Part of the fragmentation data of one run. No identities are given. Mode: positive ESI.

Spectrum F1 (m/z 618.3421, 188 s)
Ion m/z|INTENSITY
618.342|1.000
531.270|0.561
573.317|0.166
119.087|0.133
88.077|0.097
397.199|0.076
161.133|0.050
307.114|0.038
184.070|0.037
133.065|0.032
435.167|0.027
411.180|0.025
263.130|0.025
237.171|0.018
133.100|0.013
338.226|0.013
338.248|0.013
337.239|0.013
195.030|0.012
411.207|0.012
558.371|0.010
545.279|0.010
263.108|0.007
531.328|0.007
337.224|0.007
495.967|0.006
185.081|0.006

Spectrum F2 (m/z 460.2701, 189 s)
Ion m/z|INTENSITY
460.273|1.000
415.212|0.883
119.085|0.336
363.307|0.304
225.158|0.270
135.082|0.240
219.170|0.222

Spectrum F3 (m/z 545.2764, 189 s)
Ion m/z|INTENSITY
435.170|1.000
545.280|0.397
229.002|0.352
183.042|0.163
379.110|0.107
165.031|0.091
144.947|0.029
247.164|0.026
361.106|0.020

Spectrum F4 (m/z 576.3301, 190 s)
Ion m/z|INTENSITY
531.272|1.000
576.331|0.323
119.086|0.249
397.199|0.125
263.126|0.081
411.179|0.062
133.064|0.044
307.119|0.043
243.101|0.015
135.079|0.014
237.159|0.012
531.000|0.011
235.145|0.011

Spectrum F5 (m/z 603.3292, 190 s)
Ion m/z|INTENSITY
603.338|1.000
435.165|0.195
543.381|0.138
323.278|0.137
543.355|0.099
545.283|0.079
195.033|0.059
59.062|0.058
585.496|0.021

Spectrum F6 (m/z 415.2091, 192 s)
Ion m/z|INTENSITY
415.206|1.000
400.150|0.337
119.086|0.171
303.085|0.046
276.260|0.045
135.080|0.036
301.144|0.027
399.142|0.021
232.983|0.020
398.308|0.017
195.033|0.017
107.075|0.014
371.148|0.013
338.305|0.013
294.996|0.012
281.142|0.012
397.206|0.010
221.094|0.010
275.250|0.009
303.098|0.008
400.185|0.007
89.062|0.007
313.209|0.006

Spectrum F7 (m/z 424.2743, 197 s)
Ion m/z|INTENSITY
323.225|1.000
341.236|0.377
383.246|0.139
342.200|0.059
323.259|0.052
407.329|0.044
149.021|0.041
389.343|0.036
239.158|0.034
407.270|0.029
401.251|0.029
237.150|0.028
364.251|0.021
113.128|0.012

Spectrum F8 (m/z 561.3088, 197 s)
Ion m/z|INTENSITY
217.017|1.000
561.316|0.316
367.284|0.141
195.039|0.034
501.281|0.033
501.296|0.022
543.474|0.011

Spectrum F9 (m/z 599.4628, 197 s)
Ion m/z|INTENSITY
599.461|1.000
220.178|0.671
219.174|0.594
221.180|0.215
582.375|0.083
528.490|0.051
526.317|0.030
581.446|0.027
564.495|0.026
546.500|0.022
597.468|0.016
221.203|0.016
546.474|0.013
204.149|0.012
221.956|0.011
203.142|0.010
165.119|0.010
164.114|0.009
220.076|0.008
220.099|0.008

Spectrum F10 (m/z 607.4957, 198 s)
Ion m/z|INTENSITY
323.226|1.000
607.500|0.838
341.234|0.486
549.328|0.062
590.441|0.052
572.472|0.038
590.488|0.013

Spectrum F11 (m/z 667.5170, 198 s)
Ion m/z|INTENSITY
667.515|1.000
323.226|0.469
607.495|0.394
309.213|0.154
341.236|0.112
625.509|0.084
626.096|0.084
327.220|0.055
383.247|0.044
341.251|0.025
359.245|0.022
383.268|0.018
323.257|0.008
607.558|0.006

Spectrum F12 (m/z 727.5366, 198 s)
Ion m/z|INTENSITY
667.514|1.000
443.266|0.195
607.494|0.157
323.226|0.139
383.249|0.136
309.212|0.122
727.532|0.100
327.224|0.047
341.233|0.041
625.513|0.036
685.517|0.035
686.490|0.024
668.507|0.016
461.278|0.016
685.539|0.011
649.512|0.011
441.992|0.010

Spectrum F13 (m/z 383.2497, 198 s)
Ion m/z|INTENSITY
323.227|1.000
341.237|0.441
383.255|0.392
365.318|0.065
81.071|0.025
107.048|0.021
229.154|0.021
366.238|0.017
157.106|0.014
213.163|0.013
175.109|0.012
225.160|0.010

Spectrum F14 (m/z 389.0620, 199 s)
Ion m/z|INTENSITY
195.036|1.000
116.968|0.226
371.054|0.187
329.243|0.084
134.981|0.042
152.989|0.027
329.005|0.025

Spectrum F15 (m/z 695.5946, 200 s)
Ion m/z|INTENSITY
351.308|1.000
695.602|0.221
411.042|0.137
59.063|0.094
217.015|0.046
350.298|0.033
635.456|0.027
635.505|0.020
352.225|0.020
217.025|0.016
350.184|0.015
369.310|0.010

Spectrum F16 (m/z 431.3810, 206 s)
Ion m/z|INTENSITY
431.383|1.000
237.083|0.978
195.034|0.714
228.194|0.194
116.967|0.163
173.129|0.117
413.343|0.103
244.186|0.095
211.171|0.081
163.144|0.060
175.148|0.059
225.006|0.052
414.238|0.050
181.159|0.047
245.164|0.047
312.308|0.035
179.045|0.033
244.255|0.031
161.033|0.030
211.144|0.029
375.102|0.029
375.118|0.029
59.062|0.027
243.021|0.023
134.979|0.023
227.159|0.022
226.180|0.022
147.114|0.021

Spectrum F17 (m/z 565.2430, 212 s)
Ion m/z|INTENSITY
509.180|1.000
371.055|0.666
397.056|0.443
223.052|0.403
195.034|0.338
279.111|0.328
335.182|0.296
453.114|0.147
241.072|0.143
229.111|0.105
433.151|0.096
321.030|0.083
215.139|0.068
329.000|0.042

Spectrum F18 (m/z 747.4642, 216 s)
Ion m/z|INTENSITY
618.317|1.000
562.262|0.610
747.473|0.609
506.193|0.599
674.378|0.508
177.092|0.203
276.100|0.182
730.451|0.142
438.206|0.118
618.350|0.115
400.154|0.103
600.303|0.084
553.272|0.079
163.113|0.073
548.311|0.057
294.108|0.053
178.096|0.050
219.171|0.034
456.228|0.031
553.258|0.030
248.104|0.029
488.189|0.024
456.198|0.023
730.424|0.020
643.197|0.018
544.237|0.017
133.066|0.017
107.052|0.015

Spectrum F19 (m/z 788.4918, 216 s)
Ion m/z|INTENSITY
788.494|1.000
184.069|0.044
59.063|0.029
771.533|0.021
184.080|0.006

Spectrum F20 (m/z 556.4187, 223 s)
Ion m/z|INTENSITY
556.423|1.000
177.091|0.573
371.211|0.146
133.064|0.059
373.100|0.028
539.285|0.026
357.064|0.022
223.059|0.022
539.313|0.019
225.065|0.017
195.038|0.016
133.087|0.015
475.447|0.014
539.268|0.013
356.068|0.012
87.043|0.012
539.396|0.011
283.045|0.011
268.992|0.011
59.060|0.010
344.257|0.009
228.977|0.007
539.417|0.007
405.205|0.007
342.010|0.006

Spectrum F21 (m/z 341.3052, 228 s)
Ion m/z|INTENSITY
341.301|1.000
152.062|0.247
229.041|0.162
280.969|0.134
117.018|0.115
160.994|0.034
57.071|0.020

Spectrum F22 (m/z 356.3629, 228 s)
Ion m/z|INTENSITY
59.063|1.000
356.367|0.753
253.144|0.151
339.348|0.073
121.074|0.069
339.217|0.058
298.310|0.055

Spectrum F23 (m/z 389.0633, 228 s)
Ion m/z|INTENSITY
195.035|1.000
116.968|0.239
371.054|0.225
389.066|0.114
134.979|0.047
152.990|0.019
329.015|0.015
371.085|0.012

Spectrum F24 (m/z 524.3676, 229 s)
Ion m/z|INTENSITY
524.362|1.000
184.076|0.174
357.248|0.106
133.064|0.104
489.446|0.096
506.359|0.065
489.423|0.064
357.230|0.036
104.105|0.020
86.100|0.018

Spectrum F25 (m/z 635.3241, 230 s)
Ion m/z|INTENSITY
635.327|1.000
579.258|0.228
523.203|0.170
219.174|0.091
467.123|0.038
467.147|0.037
279.113|0.032
383.307|0.028
361.095|0.027
163.113|0.024
305.036|0.021
335.184|0.020
241.191|0.016
271.210|0.014
297.120|0.012
361.081|0.006
271.195|0.006

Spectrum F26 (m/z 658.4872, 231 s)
Ion m/z|INTENSITY
658.487|1.000
177.091|0.273
459.265|0.039
598.404|0.016
598.434|0.015
133.066|0.011

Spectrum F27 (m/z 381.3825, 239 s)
Ion m/z|INTENSITY
381.385|1.000
364.319|0.417
363.328|0.195
260.972|0.176
195.038|0.162
239.007|0.148
200.972|0.145
195.120|0.133
260.950|0.116
251.050|0.114
328.238|0.099
301.276|0.095
299.110|0.094
233.002|0.083
336.333|0.075
319.292|0.073
154.932|0.051
214.991|0.050
301.048|0.047
116.988|0.044
258.995|0.044
59.063|0.031
123.118|0.030
278.966|0.023
112.921|0.015

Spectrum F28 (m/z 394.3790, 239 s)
Ion m/z|INTENSITY
59.062|1.000
394.375|0.631
195.121|0.179
293.000|0.096
377.323|0.091
232.990|0.084
250.996|0.083
89.060|0.047
359.254|0.044
195.033|0.033
151.028|0.029
359.234|0.026
377.342|0.025
311.006|0.025
133.088|0.024
149.027|0.021
311.021|0.021
213.846|0.020
113.063|0.020
377.269|0.018
377.305|0.018
151.095|0.017
193.120|0.013

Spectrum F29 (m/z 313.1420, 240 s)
Ion m/z|INTENSITY
149.023|1.000
91.056|0.645
313.144|0.466
239.067|0.197
205.077|0.130
59.064|0.078
205.094|0.076
296.207|0.055
257.265|0.051
118.087|0.046
153.111|0.039
116.966|0.035
295.204|0.027
57.074|0.024

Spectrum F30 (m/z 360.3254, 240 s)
Ion m/z|INTENSITY
360.324|1.000
163.076|0.246
105.072|0.114
343.158|0.095
105.036|0.085
122.095|0.054
343.255|0.051
214.950|0.031
256.261|0.029
276.944|0.018
343.104|0.015
97.032|0.014
77.042|0.013
240.988|0.007
127.040|0.006

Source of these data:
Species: Homo sapiens
This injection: method: positive mode; clinical group: stopped therapy within 6 months due to arthralgia; treatment: aromatase inhibitor therapy; time: 3 months; material: serum
Title: Metabolomics Workbench ST000695 - GNPS - Pilot metabolomics study of aromatase inhibitor associated arthralgias
Tags: Metabolomics Workbench, ST000695, MS analysis
MassIVE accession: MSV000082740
